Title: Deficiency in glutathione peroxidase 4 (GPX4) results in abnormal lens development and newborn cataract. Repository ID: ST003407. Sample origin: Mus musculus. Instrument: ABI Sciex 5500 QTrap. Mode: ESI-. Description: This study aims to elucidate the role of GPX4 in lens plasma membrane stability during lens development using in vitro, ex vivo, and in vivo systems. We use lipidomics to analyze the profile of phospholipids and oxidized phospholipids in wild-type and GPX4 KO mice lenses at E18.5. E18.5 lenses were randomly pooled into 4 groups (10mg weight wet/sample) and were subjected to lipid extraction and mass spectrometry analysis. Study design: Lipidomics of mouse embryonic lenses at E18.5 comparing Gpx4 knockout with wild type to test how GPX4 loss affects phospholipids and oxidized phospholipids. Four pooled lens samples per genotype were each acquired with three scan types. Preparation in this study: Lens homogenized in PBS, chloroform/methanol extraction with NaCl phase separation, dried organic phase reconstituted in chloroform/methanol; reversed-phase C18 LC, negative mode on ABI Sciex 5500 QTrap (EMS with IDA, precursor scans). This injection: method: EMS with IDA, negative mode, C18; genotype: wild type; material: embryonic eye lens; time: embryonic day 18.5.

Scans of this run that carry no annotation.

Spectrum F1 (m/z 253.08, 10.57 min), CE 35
1) 120.41	27
2) 144.25	15
3) 160.15	7
4) 164.20	5
5) 166.33	37
6) 168.29	71
7) 172.22	15
8) 184.39	15
9) 188.52	18
10) 190.34	15
11) 192.40	15
12) 204.36	70
13) 206.51	43
14) 208.54	45
15) 212.47	33
16) 224.25	29
17) 232.35	100
18) 234.31	23

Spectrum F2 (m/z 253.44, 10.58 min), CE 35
1) 123.13	8
2) 136.51	11
3) 162.02	18
4) 164.51	14
5) 168.36	24
6) 169.35	7
7) 172.33	8
8) 182.26	21
9) 184.56	13
10) 192.41	39
11) 206.36	58
12) 207.01	9
13) 208.50	37
14) 213.51	7
15) 222.39	7
16) 232.47	52
17) 233.18	11
18) 253.24	100

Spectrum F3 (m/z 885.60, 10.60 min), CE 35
1) 282.70	4
2) 300.70	6
3) 302.72	43
4) 304.44	5
5) 314.37	4
6) 418.65	62
7) 436.62	2
8) 438.60	5
9) 580.79	16
10) 598.80	4
11) 885.27	100

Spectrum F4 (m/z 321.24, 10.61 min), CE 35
1) 176.17	15
2) 192.40	13
3) 196.32	46
4) 204.49	21
5) 216.43	76
6) 232.36	60
7) 236.46	23
8) 240.36	12
9) 244.34	13
10) 252.31	24
11) 254.62	30
12) 260.39	61
13) 276.46	15
14) 280.32	100
15) 281.47	14
16) 292.20	18
17) 300.48	95
18) 302.64	14

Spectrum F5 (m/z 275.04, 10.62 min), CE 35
1) 128.12	9
2) 140.41	10
3) 146.63	5
4) 148.49	4
5) 170.37	30
6) 186.33	5
7) 187.30	9
8) 190.38	21
9) 194.94	4
10) 210.25	14
11) 214.29	8
12) 214.61	18
13) 226.41	6
14) 230.32	21
15) 232.31	35
16) 234.40	23
17) 254.24	100
18) 256.41	8

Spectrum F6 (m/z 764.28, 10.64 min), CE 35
1) 302.69	47
2) 309.84	13
3) 362.83	100
4) 364.36	20
5) 387.32	11
6) 402.56	11
7) 406.59	13
8) 424.67	29
9) 426.51	9
10) 438.93	12
11) 461.75	29
12) 477.62	11
13) 506.23	16
14) 561.29	18
15) 563.19	29
16) 565.23	26
17) 704.05	17
18) 763.96	44

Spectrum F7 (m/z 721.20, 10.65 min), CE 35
1) 253.68	100
2) 282.69	57
3) 304.59	52
4) 386.65	45
5) 394.23	41
6) 406.72	44
7) 454.38	64
8) 456.45	65
9) 470.51	56
10) 474.49	44
11) 476.52	72
12) 496.52	51
13) 514.57	97
14) 516.58	96
15) 536.74	73
16) 556.47	68
17) 620.63	91
18) 700.68	71

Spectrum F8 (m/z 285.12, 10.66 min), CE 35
1) 116.56	17
2) 136.47	20
3) 176.31	13
4) 178.30	20
5) 180.29	21
6) 196.24	12
7) 204.28	11
8) 210.56	24
9) 216.58	31
10) 220.58	27
11) 222.58	18
12) 224.18	25
13) 228.60	12
14) 238.44	11
15) 240.24	22
16) 244.25	42
17) 256.20	11
18) 264.41	100

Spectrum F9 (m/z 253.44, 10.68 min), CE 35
1) 116.16	19
2) 120.30	5
3) 138.50	6
4) 149.33	14
5) 155.18	5
6) 166.32	12
7) 186.59	9
8) 192.28	19
9) 193.61	51
10) 204.23	7
11) 204.67	15
12) 206.63	70
13) 208.56	90
14) 213.34	16
15) 232.55	19
16) 233.36	17
17) 235.22	6
18) 253.31	100

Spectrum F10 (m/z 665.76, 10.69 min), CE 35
1) 282.48	21
2) 317.43	27
3) 381.25	22
4) 398.41	52
5) 401.28	26
6) 402.65	51
7) 412.80	33
8) 415.47	23
9) 417.72	33
10) 448.32	33
11) 459.37	47
12) 501.35	28
13) 565.56	35
14) 581.88	26
15) 585.32	100
16) 605.53	35
17) 625.50	100
18) 665.47	84

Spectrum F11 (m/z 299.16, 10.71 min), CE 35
1) 154.29	45
2) 174.66	3
3) 194.40	8
4) 196.35	100
5) 214.59	10
6) 236.65	6
7) 238.43	96
8) 239.28	7
9) 258.30	4
10) 278.49	7
11) 280.56	3

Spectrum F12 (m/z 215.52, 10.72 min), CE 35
1) 155.33	21
2) 156.36	100
3) 157.36	7
4) 215.51	42

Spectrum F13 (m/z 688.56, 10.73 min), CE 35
1) 226.50	100
2) 227.52	4
3) 252.64	94
4) 253.49	7
5) 254.49	6
6) 300.48	10
7) 318.42	4
8) 358.25	8
9) 368.49	8
10) 390.47	6
11) 404.28	15
12) 464.57	6
13) 472.60	15
14) 477.84	7
15) 520.45	9
16) 628.71	6
17) 668.88	6
18) 688.50	5

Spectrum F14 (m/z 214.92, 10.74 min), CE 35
1) 130.54	2
2) 136.44	2
3) 154.27	6
4) 155.34	4
5) 156.32	9
6) 156.85	5
7) 166.32	2
8) 194.52	2
9) 214.55	100

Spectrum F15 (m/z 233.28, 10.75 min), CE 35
1) 166.19	21
2) 172.32	20
3) 184.44	12
4) 186.53	43
5) 192.53	40
6) 204.53	31
7) 212.29	25
8) 214.41	100
9) 215.24	5

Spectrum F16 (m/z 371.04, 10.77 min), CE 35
1) 216.47	8
2) 218.23	9
3) 226.53	15
4) 246.41	28
5) 266.33	26
6) 270.45	12
7) 274.39	9
8) 282.44	19
9) 290.32	13
10) 302.42	20
11) 304.41	9
12) 306.52	10
13) 310.43	89
14) 322.43	18
15) 324.55	15
16) 330.48	71
17) 350.45	100
18) 352.42	40

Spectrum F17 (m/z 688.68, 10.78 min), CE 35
1) 226.62	100
2) 252.38	84
3) 253.46	13
4) 254.57	27
5) 306.60	14
6) 362.64	26
7) 365.84	28
8) 408.24	14
9) 422.40	14
10) 436.43	20
11) 451.68	28
12) 460.34	20
13) 464.73	18
14) 472.70	22
15) 477.75	27
16) 668.64	25
17) 688.34	24
18) 688.74	37

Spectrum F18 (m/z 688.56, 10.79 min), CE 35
1) 226.60	98
2) 227.51	8
3) 252.61	100
4) 253.44	8
5) 254.66	16
6) 366.44	6
7) 372.24	8
8) 392.32	10
9) 404.61	10
10) 412.32	8
11) 420.49	18
12) 436.38	7
13) 472.69	37
14) 482.16	7
15) 504.30	15
16) 508.21	8
17) 548.52	9
18) 608.65	14

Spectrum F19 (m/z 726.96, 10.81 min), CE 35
1) 336.60	27
2) 394.44	36
3) 406.45	30
4) 418.51	31
5) 428.27	32
6) 429.51	28
7) 432.28	30
8) 460.64	26
9) 472.42	31
10) 502.58	31
11) 522.46	96
12) 526.68	37
13) 542.59	66
14) 562.44	33
15) 566.59	29
16) 666.66	52
17) 686.76	32
18) 726.74	100

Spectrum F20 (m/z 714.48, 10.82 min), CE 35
1) 226.73	13
2) 252.67	100
3) 290.42	5
4) 329.38	6
5) 334.44	11
6) 346.54	10
7) 364.30	18
8) 380.16	13
9) 384.40	10
10) 394.28	9
11) 416.42	5
12) 417.48	6
13) 420.55	6
14) 430.48	10
15) 450.50	5
16) 470.33	8
17) 472.58	6
18) 488.43	6

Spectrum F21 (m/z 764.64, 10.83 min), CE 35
1) 226.63	17
2) 252.61	28
3) 302.65	100
4) 346.26	15
5) 354.47	29
6) 362.41	15
7) 384.39	15
8) 440.58	22
9) 456.41	26
10) 459.96	14
11) 470.64	15
12) 500.50	15
13) 563.26	21
14) 565.18	17
15) 580.44	17
16) 598.61	19
17) 714.15	20
18) 764.48	48

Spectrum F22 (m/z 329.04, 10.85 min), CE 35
1) 116.42	15
2) 132.37	27
3) 174.49	21
4) 180.50	24
5) 216.16	16
6) 222.37	16
7) 224.36	27
8) 240.13	26
9) 242.45	21
10) 244.43	18
11) 248.57	16
12) 260.40	15
13) 264.22	13
14) 268.44	37
15) 282.61	29
16) 288.30	63
17) 300.67	23
18) 308.41	100

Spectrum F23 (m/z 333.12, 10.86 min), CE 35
1) 112.35	13
2) 180.24	16
3) 188.53	39
4) 196.18	28
5) 204.49	25
6) 208.42	49
7) 224.21	17
8) 226.35	25
9) 228.37	37
10) 244.46	21
11) 248.28	27
12) 252.40	25
13) 254.23	14
14) 266.32	27
15) 272.39	27
16) 284.36	14
17) 292.44	41
18) 312.37	100

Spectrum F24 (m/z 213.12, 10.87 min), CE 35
1) 100.18	7
2) 114.03	4
3) 124.29	13
4) 136.44	9
5) 144.26	6
6) 152.13	9
7) 156.70	9
8) 164.42	20
9) 168.33	33
10) 168.81	9
11) 169.51	4
12) 172.38	17
13) 184.56	8
14) 192.31	100
15) 197.44	42
16) 210.53	8

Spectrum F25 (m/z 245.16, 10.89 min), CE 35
1) 128.07	7
2) 140.61	22
3) 154.51	8
4) 156.32	11
5) 158.64	15
6) 176.82	4
7) 178.34	5
8) 180.37	97
9) 180.96	30
10) 184.30	14
11) 186.46	4
12) 198.68	23
13) 200.31	8
14) 204.50	100
15) 216.45	58
16) 217.08	5
17) 224.42	56
18) 226.92	7

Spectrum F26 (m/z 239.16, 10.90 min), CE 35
1) 108.27	8
2) 112.10	6
3) 120.32	20
4) 128.10	27
5) 132.32	17
6) 154.33	100
7) 168.38	6
8) 170.07	93
9) 174.99	4
10) 178.42	37
11) 194.57	77
12) 196.29	37
13) 198.36	89
14) 218.49	85
15) 222.54	41

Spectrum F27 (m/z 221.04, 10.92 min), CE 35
1) 116.38	6
2) 132.36	6
3) 136.38	30
4) 152.43	27
5) 154.26	100
6) 156.50	36
7) 160.31	6
8) 172.30	12
9) 174.39	26
10) 176.25	32
11) 177.24	6
12) 180.34	49
13) 192.16	10
14) 200.49	69
15) 221.40	9

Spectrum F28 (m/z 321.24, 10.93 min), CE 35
1) 147.20	7
2) 168.43	11
3) 176.16	8
4) 192.34	12
5) 194.36	18
6) 196.24	7
7) 214.55	12
8) 216.39	36
9) 220.53	9
10) 232.42	62
11) 236.60	19
12) 240.24	18
13) 254.39	19
14) 260.36	52
15) 280.35	75
16) 300.39	100
17) 302.48	9
18) 321.50	8

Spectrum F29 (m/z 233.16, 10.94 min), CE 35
1) 116.34	40
2) 130.10	5
3) 166.32	38
4) 168.50	12
5) 172.62	16
6) 186.59	64
7) 189.25	13
8) 192.28	30
9) 204.46	30
10) 205.05	5
11) 212.33	10
12) 213.17	4
13) 214.28	100

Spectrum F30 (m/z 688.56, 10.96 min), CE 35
1) 226.54	62
2) 252.59	72
3) 254.51	16
4) 300.52	20
5) 340.79	19
6) 394.68	10
7) 396.36	10
8) 424.35	14
9) 446.51	17
10) 462.39	14
11) 472.72	100
12) 482.64	11
13) 524.66	31
14) 588.52	14
15) 608.52	13
16) 648.60	17
17) 668.72	13
18) 688.67	46

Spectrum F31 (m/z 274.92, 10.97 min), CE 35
1) 120.27	12
2) 142.30	15
3) 146.46	9
4) 160.33	11
5) 162.35	19
6) 166.19	20
7) 170.42	22
8) 180.13	19
9) 186.29	12
10) 194.50	10
11) 208.20	13
12) 214.35	24
13) 226.32	22
14) 230.18	17
15) 232.37	39
16) 234.39	41
17) 254.34	100
18) 256.50	10

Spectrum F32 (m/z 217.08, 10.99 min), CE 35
1) 104.39	9
2) 112.08	41
3) 126.47	11
4) 128.35	28
5) 132.36	41
6) 146.38	12
7) 148.35	30
8) 152.54	19
9) 154.50	15
10) 156.30	88
11) 168.32	14
12) 170.60	40
13) 172.44	25
14) 174.90	15
15) 176.51	40
16) 188.17	19
17) 196.43	100
18) 198.45	17

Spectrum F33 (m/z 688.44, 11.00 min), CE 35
1) 224.57	14
2) 226.61	41
3) 227.85	14
4) 252.56	15
5) 253.53	34
6) 254.34	18
7) 314.40	16
8) 360.06	16
9) 384.00	18
10) 396.68	37
11) 423.54	16
12) 472.70	100
13) 484.36	24
14) 485.26	20
15) 504.58	26
16) 568.44	20
17) 648.48	18
18) 688.44	77

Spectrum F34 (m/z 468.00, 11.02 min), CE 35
1) 171.40	47
2) 230.37	54
3) 301.61	25
4) 303.48	59
5) 321.35	40
6) 323.42	76
7) 325.47	20
8) 342.06	25
9) 343.44	30
10) 347.42	29
11) 350.69	25
12) 359.63	25
13) 379.40	20
14) 383.39	29
15) 387.34	37
16) 407.39	100
17) 427.46	57
18) 447.47	70

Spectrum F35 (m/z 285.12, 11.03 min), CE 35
1) 136.33	13
2) 160.35	26
3) 174.43	11
4) 178.42	22
5) 180.35	50
6) 182.26	11
7) 184.61	14
8) 200.47	19
9) 210.48	22
10) 216.31	40
11) 220.21	11
12) 222.40	17
13) 223.04	17
14) 224.05	8
15) 238.59	27
16) 244.36	100
17) 256.39	34
18) 264.48	97

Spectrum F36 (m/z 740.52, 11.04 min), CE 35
1) 252.71	100
2) 278.74	24
3) 282.24	21
4) 338.16	24
5) 360.48	24
6) 376.39	18
7) 398.63	28
8) 418.30	20
9) 450.33	30
10) 476.55	45
11) 486.60	27
12) 490.54	22
13) 498.68	35
14) 516.47	60
15) 574.56	21
16) 576.44	20
17) 620.63	21
18) 740.64	54

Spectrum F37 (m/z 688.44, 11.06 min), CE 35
1) 226.56	17
2) 227.16	19
3) 252.39	25
4) 254.74	14
5) 304.42	13
6) 305.34	12
7) 350.42	11
8) 370.55	14
9) 386.52	11
10) 388.46	16
11) 396.55	10
12) 419.50	10
13) 472.72	100
14) 532.46	12
15) 548.46	11
16) 648.60	13
17) 688.07	23
18) 688.57	31

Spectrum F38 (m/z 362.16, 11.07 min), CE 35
1) 104.28	7
2) 176.40	10
3) 207.12	9
4) 233.47	8
5) 241.67	6
6) 273.42	6
7) 277.29	6
8) 281.24	14
9) 289.37	6
10) 293.34	8
11) 297.36	6
12) 300.48	11
13) 301.44	74
14) 313.38	12
15) 319.44	6
16) 321.46	33
17) 341.47	100
18) 362.39	6

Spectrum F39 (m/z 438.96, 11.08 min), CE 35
1) 252.00	18
2) 265.12	17
3) 310.35	22
4) 312.58	24
5) 314.37	40
6) 318.33	27
7) 330.52	28
8) 332.37	38
9) 334.37	44
10) 338.39	53
11) 350.43	22
12) 354.47	27
13) 358.49	78
14) 372.27	20
15) 378.34	100
16) 398.43	66
17) 418.41	81
18) 420.49	22

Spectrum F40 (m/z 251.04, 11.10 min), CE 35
1) 109.99	7
2) 118.16	21
3) 144.48	20
4) 146.28	8
5) 166.18	28
6) 170.17	5
7) 178.62	18
8) 179.16	5
9) 180.27	7
10) 182.38	33
11) 186.39	18
12) 190.31	31
13) 206.53	23
14) 210.47	44
15) 210.79	35
16) 223.57	10
17) 230.35	100
18) 232.63	15

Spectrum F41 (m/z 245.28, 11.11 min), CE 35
1) 138.43	7
2) 140.17	8
3) 155.16	5
4) 178.82	9
5) 180.38	62
6) 184.27	9
7) 196.24	8
8) 200.21	3
9) 204.45	100
10) 216.26	34
11) 224.18	48
12) 245.46	3

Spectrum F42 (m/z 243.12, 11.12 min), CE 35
1) 116.31	24
2) 128.23	10
3) 138.31	16
4) 148.58	17
5) 150.12	5
6) 151.96	11
7) 158.31	24
8) 166.38	10
9) 178.40	37
10) 182.29	24
11) 194.30	19
12) 197.35	6
13) 198.33	12
14) 202.25	32
15) 202.79	12
16) 222.40	100
17) 223.15	7
18) 243.17	13

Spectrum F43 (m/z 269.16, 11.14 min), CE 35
1) 110.35	6
2) 116.02	13
3) 132.60	18
4) 134.22	11
5) 162.24	15
6) 164.38	31
7) 182.28	10
8) 184.40	22
9) 188.46	36
10) 196.35	12
11) 200.64	15
12) 222.57	9
13) 224.64	8
14) 228.48	100
15) 240.42	31
16) 248.37	78
17) 250.06	10
18) 269.34	12

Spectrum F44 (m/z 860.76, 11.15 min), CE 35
1) 172.65	15
2) 304.79	13
3) 306.36	6
4) 390.76	6
5) 391.48	35
6) 396.44	6
7) 418.61	8
8) 444.46	6
9) 480.36	10
10) 490.17	7
11) 550.38	7
12) 571.80	8
13) 602.88	12
14) 614.63	18
15) 616.58	12
16) 740.81	8
17) 840.72	7
18) 860.37	100

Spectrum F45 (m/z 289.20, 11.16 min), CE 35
1) 154.46	10
2) 156.36	11
3) 164.63	28
4) 194.14	11
5) 200.30	30
6) 204.16	22
7) 224.56	36
8) 228.49	88
9) 230.53	49
10) 232.21	65
11) 234.11	22
12) 240.24	16
13) 242.30	13
14) 242.78	28
15) 244.52	40
16) 248.39	100
17) 268.52	55
18) 289.25	12

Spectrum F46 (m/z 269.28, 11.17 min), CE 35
1) 132.46	9
2) 146.16	24
3) 152.64	17
4) 154.44	14
5) 164.28	34
6) 170.13	12
7) 182.14	16
8) 184.56	12
9) 188.22	17
10) 204.58	25
11) 206.52	35
12) 208.48	27
13) 220.54	9
14) 222.71	9
15) 224.33	9
16) 228.42	89
17) 240.36	9
18) 248.25	100

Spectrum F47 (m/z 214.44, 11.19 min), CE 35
1) 130.29	7
2) 136.15	4
3) 155.32	100
4) 156.04	32
5) 194.18	11

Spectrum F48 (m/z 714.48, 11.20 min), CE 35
1) 226.26	40
2) 252.46	59
3) 304.41	36
4) 306.15	33
5) 364.32	23
6) 442.37	33
7) 449.28	19
8) 459.66	14
9) 470.56	36
10) 495.97	18
11) 514.92	15
12) 534.72	15
13) 570.38	23
14) 614.90	32
15) 654.69	29
16) 674.71	17
17) 694.78	15
18) 714.41	100

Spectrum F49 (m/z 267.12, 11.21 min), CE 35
1) 118.35	19
2) 154.25	23
3) 160.15	12
4) 164.34	15
5) 178.32	19
6) 180.72	46
7) 182.47	64
8) 184.68	22
9) 187.05	12
10) 198.36	63
11) 202.31	27
12) 206.13	19
13) 206.64	27
14) 216.42	26
15) 222.72	47
16) 226.40	100
17) 238.40	21
18) 246.41	79

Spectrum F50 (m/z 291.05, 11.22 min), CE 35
1) 116.11	21
2) 154.29	13
3) 166.10	28
4) 166.88	13
5) 180.26	22
6) 182.30	7
7) 186.28	100
8) 186.93	25
9) 202.38	20
10) 204.46	7
11) 206.37	38
12) 207.44	9
13) 210.39	41
14) 226.24	23
15) 230.31	39
16) 250.60	20
17) 262.45	33
18) 270.12	65

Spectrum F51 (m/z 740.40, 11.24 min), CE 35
1) 252.66	40
2) 254.88	20
3) 278.66	49
4) 304.58	76
5) 305.79	33
6) 360.33	18
7) 372.31	22
8) 383.35	22
9) 402.57	33
10) 427.32	100
11) 436.35	18
12) 466.59	31
13) 482.52	18
14) 495.96	47
15) 497.52	47
16) 516.56	53
17) 556.50	16
18) 740.17	36

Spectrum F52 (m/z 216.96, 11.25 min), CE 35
1) 132.50	15
2) 146.25	11
3) 148.25	72
4) 152.51	48
5) 156.33	100
6) 156.84	16
7) 166.26	39
8) 168.44	13
9) 170.64	13
10) 172.50	23
11) 176.18	16
12) 176.78	7
13) 196.51	67
14) 217.34	36

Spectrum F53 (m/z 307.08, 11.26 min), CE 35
1) 148.44	12
2) 152.37	13
3) 156.44	18
4) 174.39	32
5) 178.58	12
6) 182.26	14
7) 190.43	11
8) 220.14	10
9) 222.15	15
10) 238.64	14
11) 240.19	16
12) 242.25	14
13) 246.31	38
14) 258.40	15
15) 262.48	19
16) 266.40	100
17) 268.23	14
18) 286.34	59

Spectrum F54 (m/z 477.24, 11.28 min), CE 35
1) 292.35	19
2) 304.57	29
3) 308.50	38
4) 312.51	18
5) 322.51	22
6) 330.30	34
7) 332.54	58
8) 340.19	19
9) 348.48	38
10) 352.46	21
11) 376.50	80
12) 388.28	22
13) 390.59	29
14) 396.43	77
15) 416.45	100
16) 436.37	65
17) 456.36	49
18) 458.21	45

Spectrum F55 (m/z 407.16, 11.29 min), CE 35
1) 254.28	9
2) 280.41	9
3) 282.27	11
4) 298.40	20
5) 300.26	21
6) 302.29	22
7) 306.42	33
8) 318.51	29
9) 320.39	19
10) 322.30	13
11) 326.41	39
12) 338.41	15
13) 342.45	18
14) 346.44	65
15) 358.37	10
16) 360.47	9
17) 366.38	80
18) 386.51	100

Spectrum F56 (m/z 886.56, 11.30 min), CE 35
1) 222.42	3
2) 282.72	3
3) 283.58	5
4) 296.45	2
5) 297.26	6
6) 302.63	18
7) 303.65	16
8) 304.48	3
9) 314.58	10
10) 417.75	3
11) 418.68	39
12) 419.60	20
13) 580.81	7
14) 581.89	15
15) 598.85	5
16) 599.88	8
17) 601.93	6
18) 886.27	100

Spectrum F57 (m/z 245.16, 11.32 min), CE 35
1) 124.55	6
2) 128.09	9
3) 154.17	5
4) 156.23	8
5) 160.56	5
6) 176.30	4
7) 178.28	5
8) 180.42	47
9) 181.32	8
10) 184.39	10
11) 196.50	5
12) 198.87	11
13) 200.18	12
14) 200.61	6
15) 204.37	100
16) 205.18	7
17) 216.34	33
18) 224.36	57

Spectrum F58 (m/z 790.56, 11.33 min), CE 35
1) 280.43	49
2) 283.48	19
3) 298.23	29
4) 302.57	21
5) 322.58	29
6) 326.89	27
7) 327.47	100
8) 328.59	30
9) 342.60	43
10) 374.66	94
11) 386.40	19
12) 392.53	32
13) 439.56	24
14) 466.46	22
15) 478.65	24
16) 479.77	41
17) 562.52	21
18) 790.68	67

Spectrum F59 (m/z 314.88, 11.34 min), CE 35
1) 164.48	20
2) 170.40	46
3) 190.35	24
4) 194.39	25
5) 204.20	18
6) 206.30	27
7) 210.19	34
8) 211.72	19
9) 226.55	29
10) 230.20	18
11) 234.49	43
12) 246.23	16
13) 250.53	25
14) 254.49	69
15) 268.52	21
16) 270.42	27
17) 274.38	100
18) 294.35	91

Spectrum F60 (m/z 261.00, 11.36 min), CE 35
1) 146.29	4
2) 154.36	37
3) 155.33	5
4) 156.26	9
5) 166.26	4
6) 176.29	4
7) 180.28	4
8) 192.27	6
9) 196.35	9
10) 213.56	4
11) 214.49	100
12) 216.29	4
13) 220.43	14
14) 240.44	10

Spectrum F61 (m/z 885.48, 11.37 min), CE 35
1) 282.72	8
2) 302.74	57
3) 314.55	4
4) 418.67	77
5) 438.61	7
6) 580.82	34
7) 598.92	19
8) 600.79	9
9) 885.32	100

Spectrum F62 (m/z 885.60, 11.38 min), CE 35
1) 222.67	4
2) 240.27	4
3) 258.27	4
4) 282.62	74
5) 302.76	100
6) 418.71	5
7) 580.88	8
8) 598.89	12

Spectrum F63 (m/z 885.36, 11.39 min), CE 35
1) 152.24	14
2) 240.60	20
3) 258.42	5
4) 282.50	100
5) 302.72	66
6) 314.70	19
7) 581.03	20
8) 599.04	12

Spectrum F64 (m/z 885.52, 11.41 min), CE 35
1) 152.48	21
2) 240.53	12
3) 258.15	21
4) 282.53	86
5) 302.73	100
6) 303.63	4
7) 314.31	9
8) 885.48	11

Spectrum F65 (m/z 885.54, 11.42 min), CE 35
1) 152.46	20
2) 240.21	29
3) 282.51	100
4) 300.67	24
5) 302.62	68
6) 418.63	8
7) 598.86	5

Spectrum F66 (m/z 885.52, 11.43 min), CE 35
1) 152.21	16
2) 240.31	12
3) 282.63	33
4) 283.56	80
5) 302.73	100
6) 314.57	57
7) 580.89	24
8) 598.70	16

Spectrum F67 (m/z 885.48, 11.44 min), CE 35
1) 152.13	9
2) 152.60	27
3) 222.21	9
4) 240.40	7
5) 282.70	89
6) 302.65	100
7) 418.70	13
8) 581.03	45
9) 598.86	5

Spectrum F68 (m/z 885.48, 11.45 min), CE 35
1) 152.16	11
2) 222.17	6
3) 240.04	34
4) 258.50	12
5) 282.69	100
6) 302.67	40
7) 418.61	17
8) 580.86	13

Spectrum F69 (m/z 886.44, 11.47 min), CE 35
1) 152.18	26
2) 282.53	100
3) 283.71	72
4) 301.86	4
5) 302.72	81
6) 303.73	40
7) 314.64	77
8) 418.68	9
9) 419.86	30
10) 580.71	13
11) 746.91	6

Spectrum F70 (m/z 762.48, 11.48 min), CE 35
1) 254.54	33
2) 282.72	13
3) 326.65	100
4) 451.59	57

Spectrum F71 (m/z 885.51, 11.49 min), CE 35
1) 222.45	20
2) 240.43	24
3) 282.73	82
4) 302.61	100
5) 314.52	24
6) 315.48	21
7) 418.65	7
8) 580.71	12
9) 601.08	9
10) 885.20	50

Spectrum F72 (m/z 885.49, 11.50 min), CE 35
1) 152.73	29
2) 282.02	24
3) 282.61	63
4) 302.60	100
5) 314.29	35
6) 418.73	20

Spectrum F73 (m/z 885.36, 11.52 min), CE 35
1) 134.43	3
2) 152.25	13
3) 222.36	8
4) 240.72	15
5) 282.73	100
6) 300.48	12
7) 302.69	66
8) 314.58	36
9) 418.58	8
10) 581.07	15
11) 598.88	14
12) 601.27	10

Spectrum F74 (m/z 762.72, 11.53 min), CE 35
1) 254.77	67
2) 282.59	45
3) 326.62	100
4) 352.32	18
5) 378.55	7
6) 387.72	10
7) 433.59	11
8) 451.57	100
9) 475.89	11
